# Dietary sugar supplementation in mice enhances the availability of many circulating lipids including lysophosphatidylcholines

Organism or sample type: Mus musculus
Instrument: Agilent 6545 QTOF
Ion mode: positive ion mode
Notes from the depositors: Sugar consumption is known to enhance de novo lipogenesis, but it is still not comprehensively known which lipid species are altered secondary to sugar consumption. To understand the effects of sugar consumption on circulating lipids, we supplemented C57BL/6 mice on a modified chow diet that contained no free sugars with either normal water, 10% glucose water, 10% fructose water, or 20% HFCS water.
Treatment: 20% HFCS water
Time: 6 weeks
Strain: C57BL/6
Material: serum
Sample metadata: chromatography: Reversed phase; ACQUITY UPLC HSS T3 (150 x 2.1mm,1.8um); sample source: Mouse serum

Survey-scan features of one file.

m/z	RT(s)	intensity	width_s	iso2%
776.7	1378	8.0e2	3	-
902.8	1378	5.9e2	4	-
952.8	1379	4.2e2	5	-
888.8	1379	1.4e3	10	-
711.6	1379	5.3e2	10	-
863.8	1379	5.0e2	13	-
991.8	1380	1.2e3	2	-
980.8	1380	3.5e2	3	-
367.3	1380	8.8e2	4	-
849.7	1381	1.8e3	6	23
706.6	1381	5.7e2	11	-
1028.9	1381	4.3e2	5	-
722.5	1381	3.8e2	8	-
791.7	1381	3.1e2	5	-
776.7	1382	1.2e3	7	-
283.3	1382	8.9e2	7	-
928.8	1382	8.9e2	7	-
515.4	1382	5.4e2	33	-
997.8	1382	1.6e3	5	-
996.8	1383	1.3e3	6	-
1001.8	1383	4.4e2	5	-
1029.9	1383	3.6e2	2	-
1040.9	1383	2.0e3	5	29
1054.9	1383	7.2e2	5	-
790.7	1383	5.4e2	8	-
440.4	1383	4.6e2	23	-
902.8	1383	3.7e2	5	-
915.8	1384	1.6e3	10	-
762.6	1384	9.9e2	9	-
736.7	1384	5.0e2	4	-
780.7	1385	6.1e2	9	-
915.7	1385	7.1e2	11	-
850.8	1385	3.4e2	5	-
657.5	1385	3.3e2	3	-
792.7	1386	3.3e2	2	-
672.4	1386	3.0e2	3	-
954.8	1387	1.4e3	6	-
880.7	1387	9.9e2	4	-
983.7	1387	4.4e2	5	-
941.7	1388	1.4e3	6	-
932.8	1388	6.5e2	21	-
1022.8	1388	6.2e2	4	-
951.8	1388	6.1e2	5	-
994.8	1388	4.7e2	6	-
976.8	1389	5.6e2	6	-
962.8	1389	3.9e2	5	-
908.8	1389	6.8e2	5	-
1010.7	1389	6.6e2	6	-
1155.3	1389	6.4e2	6	-
984.7	1389	5.2e2	9	-
882.8	1389	3.6e2	15	-
663.5	1389	3.2e2	6	-
1130.3	1390	1.5e3	4	-
1128.3	1390	1.1e3	5	-
955.9	1390	8.9e2	8	-
832.7	1390	4.0e2	3	-
934.8	1390	3.3e2	3	-
1156.3	1390	9.6e2	5	-
996.8	1390	6.5e2	12	-
806.7	1390	6.2e2	10	-
967.7	1391	7.2e2	8	-
515.4	1391	5.6e2	19	-
744.5	1391	4.4e2	8	-
1012.7	1391	3.2e2	4	-
766.7	1392	5.8e2	5	-
832.7	1392	4.3e2	6	-
902.8	1392	3.2e2	6	-
1077.9	1392	3.2e2	4	-
682.6	1392	4.0e2	5	-
752.7	1393	1.2e3	7	27
849.7	1393	6.1e2	2	-
740.6	1394	5.4e2	10	-
770.7	1394	4.7e2	6	-
487.4	1394	3.8e2	12	-
954.9	1394	1.6e3	8	-
980.9	1394	1.1e3	8	-
700.6	1394	5.8e2	4	-
908.7	1394	3.7e2	2	-
858.8	1395	5.6e2	6	-
765.6	1395	3.6e2	3	-
1043.9	1395	3.6e2	3	-
369.4	1395	1.9e3	20	-
808.7	1395	1.1e3	8	-
744.6	1395	7.4e2	3	-
891.7	1395	3.8e2	6	-
952.8	1396	3.9e2	6	-
743.6	1396	1.4e3	8	-
838.8	1396	3.6e2	4	-
892.6	1397	5.7e2	29	-
884.8	1397	4.7e2	5	-
769.7	1397	3.6e2	7	-
864.8	1397	1.7e3	3	-
908.8	1397	1.0e3	3	-
913.7	1398	4.3e2	4	-
792.6	1398	3.2e2	14	-
930.8	1398	1.5e3	2	-
283.3	1398	8.3e2	19	-
799.7	1398	7.7e2	5	-
768.7	1398	4.9e2	11	-
865.8	1399	1.1e3	6	-
